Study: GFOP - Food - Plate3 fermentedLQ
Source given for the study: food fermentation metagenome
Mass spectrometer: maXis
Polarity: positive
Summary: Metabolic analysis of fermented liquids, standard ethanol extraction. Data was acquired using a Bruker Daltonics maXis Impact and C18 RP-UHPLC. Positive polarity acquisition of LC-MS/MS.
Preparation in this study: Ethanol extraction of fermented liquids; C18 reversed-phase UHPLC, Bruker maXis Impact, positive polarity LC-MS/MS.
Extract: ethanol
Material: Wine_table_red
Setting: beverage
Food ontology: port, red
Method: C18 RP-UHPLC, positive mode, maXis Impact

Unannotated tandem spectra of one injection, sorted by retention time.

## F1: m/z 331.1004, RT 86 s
{105.033, 21.55}
{147.042, 10.46}
{149.060, 100.00}
{150.062, 8.09}
{158.085, 10.09}
{163.039, 11.46}
{164.983, 5.48}
{168.080, 7.35}
{199.061, 5.91}
{331.099, 24.04}

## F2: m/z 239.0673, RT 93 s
{97.004, 21.52}
{101.023, 66.85}
{103.006, 26.88}
{106.011, 39.70}
{110.975, 35.11}
{115.014, 70.07}
{121.015, 33.76}
{128.986, 36.28}
{138.972, 20.53}
{147.013, 100.00}
{156.018, 67.58}
{156.981, 45.80}
{161.029, 32.25}
{174.991, 76.42}
{185.012, 24.55}
{193.002, 79.64}
{203.022, 56.79}
{221.032, 65.48}

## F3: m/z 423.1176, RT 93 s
{131.002, 6.15}
{149.012, 7.63}
{156.979, 3.34}
{167.022, 3.33}
{174.991, 6.57}
{185.012, 24.52}
{193.003, 3.30}
{203.022, 53.86}
{204.024, 3.37}
{221.033, 100.00}
{222.038, 4.28}
{239.043, 14.50}
{249.028, 5.59}
{267.037, 3.72}
{277.060, 74.76}
{278.062, 8.22}
{331.068, 7.53}
{349.082, 3.16}

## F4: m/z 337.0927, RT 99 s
{101.024, 33.79}
{129.053, 5.59}
{133.007, 12.38}
{137.017, 6.53}
{151.019, 15.82}
{153.014, 23.56}
{162.996, 5.74}
{163.036, 7.06}
{165.051, 15.03}
{181.008, 34.20}
{181.043, 7.85}
{191.029, 100.00}
{207.080, 9.29}
{209.039, 66.36}
{221.034, 6.34}
{225.022, 6.23}
{235.019, 7.14}
{235.075, 5.66}

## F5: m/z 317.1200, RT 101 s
{86.095, 2.08}
{105.033, 12.61}
{139.016, 2.06}
{147.013, 2.35}
{147.042, 6.59}
{149.060, 29.47}
{150.066, 2.97}
{151.018, 5.11}
{169.047, 100.00}
{170.049, 8.08}
{171.100, 2.43}
{193.001, 2.09}
{203.025, 4.53}
{205.054, 2.30}
{216.126, 2.48}
{221.034, 4.91}
{317.120, 2.40}

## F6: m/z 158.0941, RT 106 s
{84.044, 8.82}
{85.028, 6.26}
{93.021, 9.78}
{115.054, 12.14}
{117.058, 18.47}
{130.065, 13.29}
{142.067, 17.64}
{143.038, 4.86}
{143.073, 100.00}
{144.079, 8.44}
{156.083, 11.63}
{158.095, 20.13}

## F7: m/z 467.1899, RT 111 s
{189.006, 5.46}
{221.038, 6.61}
{222.044, 5.40}
{243.082, 11.13}
{245.092, 6.07}
{259.058, 5.19}
{449.187, 6.00}
{467.189, 100.00}

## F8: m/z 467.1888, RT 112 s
{147.046, 10.28}
{191.024, 5.30}
{243.079, 8.56}
{244.087, 9.90}
{259.059, 11.18}
{287.058, 7.79}
{372.047, 6.64}
{467.188, 100.00}

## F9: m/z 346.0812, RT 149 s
{86.099, 3.02}
{105.033, 3.49}
{119.050, 15.52}
{147.043, 100.00}
{148.047, 19.81}
{150.034, 3.06}
{153.052, 4.81}
{158.997, 3.72}
{185.077, 8.22}
{186.086, 2.99}
{186.121, 4.34}
{201.122, 4.61}
{221.038, 3.84}
{253.040, 4.42}
{271.047, 3.64}
{291.088, 4.46}
{295.052, 4.93}

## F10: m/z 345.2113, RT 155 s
{119.050, 11.36}
{140.071, 4.40}
{147.044, 100.00}
{148.046, 11.47}
{150.054, 5.85}
{153.054, 5.97}
{163.074, 8.40}
{169.047, 4.64}
{169.098, 4.93}
{181.049, 16.98}
{196.106, 5.22}
{197.080, 4.40}
{201.128, 6.84}
{291.037, 4.87}
{291.087, 4.69}

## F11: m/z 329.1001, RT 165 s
{105.034, 8.00}
{116.073, 8.49}
{119.049, 21.89}
{120.008, 15.03}
{122.004, 10.58}
{131.002, 7.18}
{134.005, 19.48}
{136.020, 7.90}
{143.009, 24.66}
{147.044, 100.00}
{148.022, 6.68}
{148.045, 8.76}
{149.059, 17.53}
{156.001, 6.72}
{157.026, 8.54}
{179.002, 16.31}
{193.022, 10.72}
{221.043, 8.36}

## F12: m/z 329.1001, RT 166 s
{116.067, 9.12}
{119.047, 8.18}
{120.008, 17.10}
{122.005, 29.47}
{134.005, 27.05}
{136.021, 18.87}
{143.010, 32.13}
{147.043, 100.00}
{148.047, 10.95}
{149.060, 51.56}
{150.037, 15.80}
{155.999, 10.85}
{165.003, 19.97}
{170.014, 11.63}
{179.003, 15.33}
{179.021, 11.73}
{184.020, 8.24}
{207.029, 10.85}

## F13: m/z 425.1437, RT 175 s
{147.043, 38.40}
{177.005, 5.55}
{203.023, 6.99}
{212.130, 7.68}
{221.032, 20.98}
{230.136, 23.05}
{277.059, 19.96}
{307.102, 6.93}
{339.192, 12.35}
{387.216, 9.12}
{425.141, 100.00}

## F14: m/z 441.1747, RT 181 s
{147.041, 12.35}
{179.028, 3.91}
{185.043, 6.00}
{204.076, 6.05}
{349.087, 6.22}
{441.175, 100.00}

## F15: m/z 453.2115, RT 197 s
{137.025, 2.88}
{147.043, 10.25}
{158.084, 2.46}
{163.042, 2.73}
{164.108, 3.19}
{165.053, 3.11}
{191.035, 8.02}
{199.072, 2.96}
{207.065, 2.53}
{230.137, 5.64}
{266.105, 2.15}
{301.073, 4.17}
{367.188, 6.40}
{411.111, 2.38}
{415.203, 3.11}
{435.202, 8.40}
{450.142, 3.41}
{453.211, 100.00}

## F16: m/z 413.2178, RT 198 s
{118.086, 3.47}
{133.102, 4.12}
{136.062, 5.80}
{162.077, 18.84}
{163.075, 4.28}
{180.030, 5.48}
{187.149, 3.88}
{188.057, 21.48}
{206.068, 8.26}
{207.110, 6.44}
{215.142, 3.69}
{220.080, 12.02}
{233.154, 11.73}
{252.076, 11.25}
{262.094, 4.78}
{280.104, 100.00}
{281.108, 11.15}
{413.215, 38.43}

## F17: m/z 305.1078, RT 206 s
{105.002, 26.42}
{114.007, 100.00}
{119.018, 15.01}
{126.007, 24.71}
{128.023, 79.35}
{133.034, 14.56}
{140.005, 57.57}
{142.039, 66.21}
{149.009, 14.62}
{154.020, 65.77}
{168.036, 56.35}
{182.033, 31.42}
{190.986, 13.54}
{191.024, 10.23}
{196.050, 39.36}
{208.998, 21.85}
{210.065, 43.87}
{237.028, 12.73}

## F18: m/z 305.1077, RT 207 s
{105.002, 22.11}
{114.007, 100.00}
{119.018, 15.52}
{126.007, 21.26}
{128.023, 84.18}
{133.034, 16.42}
{140.005, 56.15}
{142.039, 59.62}
{149.010, 12.13}
{154.020, 64.99}
{168.036, 55.27}
{182.034, 37.43}
{190.987, 14.69}
{191.023, 11.85}
{196.049, 34.94}
{208.997, 18.35}
{210.065, 40.60}
{237.028, 17.99}

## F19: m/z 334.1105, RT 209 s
{114.007, 49.71}
{128.023, 74.66}
{133.015, 44.09}
{136.998, 18.42}
{142.039, 91.75}
{146.004, 30.91}
{147.014, 40.94}
{149.059, 20.86}
{160.004, 31.23}
{160.017, 25.02}
{161.028, 22.49}
{174.018, 62.99}
{175.044, 27.08}
{179.029, 18.05}
{188.034, 100.00}
{193.045, 21.35}
{202.050, 81.10}
{239.068, 36.84}

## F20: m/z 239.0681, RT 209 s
{105.003, 16.56}
{111.002, 33.13}
{114.008, 100.00}
{120.007, 27.39}
{126.971, 15.87}
{128.023, 21.42}
{133.016, 17.07}
{137.001, 15.43}
{144.982, 18.70}
{155.000, 14.83}
{160.002, 12.40}
{172.976, 13.89}
{173.011, 20.19}
{190.986, 29.61}
{191.024, 32.98}
{208.998, 25.81}
{209.035, 13.34}
{237.028, 13.20}

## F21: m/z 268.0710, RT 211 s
{98.012, 7.14}
{101.023, 5.51}
{111.007, 34.74}
{115.040, 12.62}
{120.007, 3.98}
{129.018, 5.28}
{129.053, 11.16}
{133.048, 14.18}
{139.002, 100.00}
{140.007, 11.77}
{141.006, 3.62}
{143.003, 3.36}
{157.014, 19.47}
{157.049, 34.57}
{158.053, 5.64}
{158.994, 3.46}
{177.004, 4.50}
{185.041, 7.86}

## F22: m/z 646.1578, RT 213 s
{145.060, 100.00}
{146.062, 6.59}
{179.017, 3.59}
{192.997, 3.55}
{195.011, 15.14}
{199.071, 7.69}
{207.008, 6.05}
{211.073, 19.81}
{219.015, 4.25}
{236.039, 12.49}
{264.034, 16.49}
{274.105, 5.01}
{319.047, 3.57}
{393.075, 6.10}
{414.088, 7.37}
{517.112, 6.03}
{571.122, 10.35}
{646.155, 7.10}

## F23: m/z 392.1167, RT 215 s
{143.010, 24.55}
{148.020, 16.03}
{157.026, 49.41}
{162.037, 28.03}
{171.041, 100.00}
{180.017, 16.32}
{196.031, 15.76}
{203.021, 21.14}
{205.036, 15.36}
{210.028, 27.42}
{217.037, 66.16}
{219.034, 19.95}
{224.044, 25.17}
{231.052, 38.28}
{233.049, 22.75}
{247.066, 17.82}
{254.056, 22.88}
{268.070, 64.99}

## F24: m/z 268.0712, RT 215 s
{101.997, 3.74}
{111.005, 15.30}
{115.039, 29.25}
{120.007, 10.63}
{122.005, 3.66}
{129.017, 21.84}
{133.049, 32.42}
{134.005, 4.82}
{139.002, 22.57}
{143.010, 6.72}
{144.008, 3.33}
{148.022, 3.25}
{157.050, 100.00}
{158.053, 7.12}
{158.997, 4.86}
{171.042, 3.99}
{173.013, 2.94}
{205.039, 2.95}

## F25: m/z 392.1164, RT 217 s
{143.010, 29.69}
{148.021, 18.59}
{153.013, 16.38}
{157.025, 56.30}
{162.037, 23.88}
{166.002, 15.27}
{171.041, 100.00}
{173.010, 15.41}
{182.015, 14.77}
{196.030, 20.21}
{203.020, 20.72}
{210.028, 22.05}
{217.037, 59.96}
{219.034, 22.33}
{224.044, 25.78}
{231.052, 41.72}
{233.049, 26.59}
{268.070, 52.54}

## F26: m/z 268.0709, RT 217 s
{107.017, 4.04}
{111.005, 20.87}
{115.039, 33.98}
{120.007, 17.03}
{124.999, 5.79}
{129.018, 24.93}
{133.049, 40.82}
{134.005, 8.95}
{139.003, 22.22}
{143.009, 13.40}
{144.981, 4.74}
{157.050, 100.00}
{158.053, 7.92}
{158.997, 6.54}
{171.041, 3.92}
{187.026, 4.24}
{205.004, 4.53}
{205.040, 5.01}

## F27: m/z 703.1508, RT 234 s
{163.039, 31.74}
{164.042, 4.37}
{185.022, 14.15}
{186.023, 2.21}
{201.037, 62.35}
{202.042, 3.29}
{363.016, 3.77}
{363.070, 100.00}
{364.075, 17.02}
{365.076, 2.73}
{365.135, 2.01}

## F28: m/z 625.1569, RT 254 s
{393.972, 2.76}
{455.990, 2.64}
{463.104, 26.34}
{464.107, 7.21}
{475.995, 2.76}
{477.991, 4.79}
{540.008, 11.85}
{558.019, 4.43}
{622.030, 100.00}
{623.033, 19.17}

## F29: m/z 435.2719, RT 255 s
{123.044, 14.17}
{147.045, 10.78}
{161.062, 6.51}
{164.109, 8.39}
{181.051, 6.56}
{191.035, 100.00}
{194.120, 7.50}
{212.133, 5.78}
{230.139, 34.18}
{243.065, 26.17}
{273.073, 5.84}
{277.197, 6.56}
{285.077, 8.89}
{317.069, 6.45}
{351.229, 21.73}
{377.104, 6.23}
{395.117, 14.84}
{399.243, 7.06}

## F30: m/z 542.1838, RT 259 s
{127.048, 11.11}
{149.007, 6.22}
{155.080, 9.17}
{158.083, 6.68}
{173.092, 100.00}
{194.027, 14.93}
{195.010, 6.98}
{199.072, 28.30}
{200.077, 8.15}
{207.013, 12.89}
{219.011, 6.63}
{236.039, 14.22}
{239.101, 17.69}
{264.033, 48.46}
{265.051, 9.38}
{337.106, 8.92}
{393.075, 8.15}
{439.120, 31.81}

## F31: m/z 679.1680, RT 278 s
{147.044, 36.21}
{148.048, 3.28}
{371.078, 100.00}
{372.081, 20.17}
{373.082, 3.38}
{533.129, 2.65}

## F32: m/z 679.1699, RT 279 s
{119.050, 3.00}
{147.044, 42.11}
{148.047, 3.37}
{371.077, 100.00}
{372.080, 22.72}
{373.084, 2.67}
{533.133, 3.03}
{677.145, 3.96}
{679.169, 2.10}

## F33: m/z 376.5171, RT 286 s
{135.081, 100.00}
{136.085, 10.53}
{161.096, 4.48}
{209.118, 43.97}
{210.122, 5.06}
{345.063, 15.59}

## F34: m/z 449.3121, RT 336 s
{105.069, 8.22}
{133.066, 100.00}
{133.103, 5.15}
{134.068, 12.49}
{149.009, 4.39}
{275.203, 16.31}
{293.211, 20.83}
{385.258, 5.84}

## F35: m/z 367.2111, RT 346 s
{105.036, 2.86}
{167.021, 2.82}
{185.016, 2.76}
{221.033, 11.56}
{249.032, 2.72}
{277.059, 5.88}
{279.149, 6.96}
{365.141, 4.77}
{367.211, 100.00}

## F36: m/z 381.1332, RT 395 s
{149.010, 6.42}
{381.132, 100.00}

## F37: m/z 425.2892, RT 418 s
{98.976, 6.78}
{131.001, 9.28}
{149.012, 16.06}
{167.025, 5.00}
{423.272, 8.49}
{425.288, 100.00}

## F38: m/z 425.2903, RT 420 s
{131.003, 14.36}
{149.015, 12.16}
{167.023, 7.38}
{331.952, 3.94}
{423.275, 10.72}
{425.289, 100.00}

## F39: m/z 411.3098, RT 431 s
{409.293, 10.13}
{411.308, 100.00}

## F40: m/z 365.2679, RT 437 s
{203.048, 3.57}
{363.249, 3.19}
{365.268, 100.00}

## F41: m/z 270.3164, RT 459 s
{105.033, 4.15}
{131.001, 13.50}
{149.011, 8.90}
{167.025, 6.10}
{270.317, 100.00}

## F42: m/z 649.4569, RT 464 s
{134.090, 2.22}
{337.104, 22.64}
{338.116, 3.28}
{649.453, 100.00}

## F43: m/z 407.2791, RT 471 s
{112.039, 26.59}
{122.024, 45.75}
{131.004, 15.31}
{140.036, 100.00}
{405.378, 15.46}

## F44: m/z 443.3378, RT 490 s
{261.131, 0.98}
{275.200, 0.85}
{407.278, 22.90}
{408.282, 4.69}
{443.337, 100.00}

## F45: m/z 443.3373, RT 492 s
{231.080, 3.69}
{407.282, 21.11}
{408.283, 3.33}
{443.337, 100.00}

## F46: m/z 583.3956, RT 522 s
{447.293, 4.27}
{558.012, 6.46}
{583.394, 100.00}

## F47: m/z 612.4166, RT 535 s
{389.256, 4.29}
{447.297, 3.83}
{612.417, 100.00}

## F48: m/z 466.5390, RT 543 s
{332.103, 4.64}
{466.536, 100.00}

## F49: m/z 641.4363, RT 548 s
{283.260, 3.38}
{447.297, 5.36}
{563.386, 3.60}
{641.438, 100.00}

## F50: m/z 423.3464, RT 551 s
{180.991, 3.17}
{423.346, 100.00}

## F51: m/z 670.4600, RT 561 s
{203.053, 5.37}
{389.255, 3.48}
{563.379, 4.30}
{622.019, 7.18}
{670.457, 100.00}

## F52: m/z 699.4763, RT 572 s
{203.054, 6.11}
{389.249, 4.37}
{447.301, 3.69}
{505.338, 6.26}
{699.476, 100.00}

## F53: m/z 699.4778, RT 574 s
{117.093, 5.47}
{384.328, 5.42}
{563.383, 5.13}
{621.419, 4.79}
{699.477, 100.00}

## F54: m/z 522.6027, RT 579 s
{203.049, 4.21}
{270.312, 4.44}
{520.580, 24.79}
{522.598, 100.00}

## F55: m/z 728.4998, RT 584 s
{117.091, 3.34}
{157.122, 3.81}
{186.126, 4.54}
{203.051, 4.67}
{231.081, 3.60}
{337.107, 5.83}
{389.257, 4.24}
{447.296, 5.18}
{506.338, 3.56}
{621.427, 3.38}
{728.501, 100.00}

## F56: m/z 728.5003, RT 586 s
{117.091, 9.86}
{203.052, 6.05}
{231.084, 5.99}
{337.105, 76.07}
{338.109, 13.73}
{389.252, 4.81}
{413.270, 6.63}
{728.500, 100.00}

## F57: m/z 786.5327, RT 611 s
{184.076, 9.23}
{203.052, 12.12}
{284.814, 5.36}
{365.137, 6.02}
{389.248, 12.78}
{505.334, 5.09}
{786.544, 100.00}

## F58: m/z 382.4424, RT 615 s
{203.053, 11.12}
{258.900, 4.82}
{382.442, 100.00}

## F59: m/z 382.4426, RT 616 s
{130.162, 4.32}
{203.055, 12.19}
{382.442, 100.00}

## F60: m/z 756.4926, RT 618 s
{184.078, 6.00}
{200.127, 4.22}
{203.053, 12.62}
{337.107, 5.47}
{417.250, 4.38}
{733.499, 6.67}
{733.989, 6.41}
{734.490, 4.38}
{756.491, 100.00}
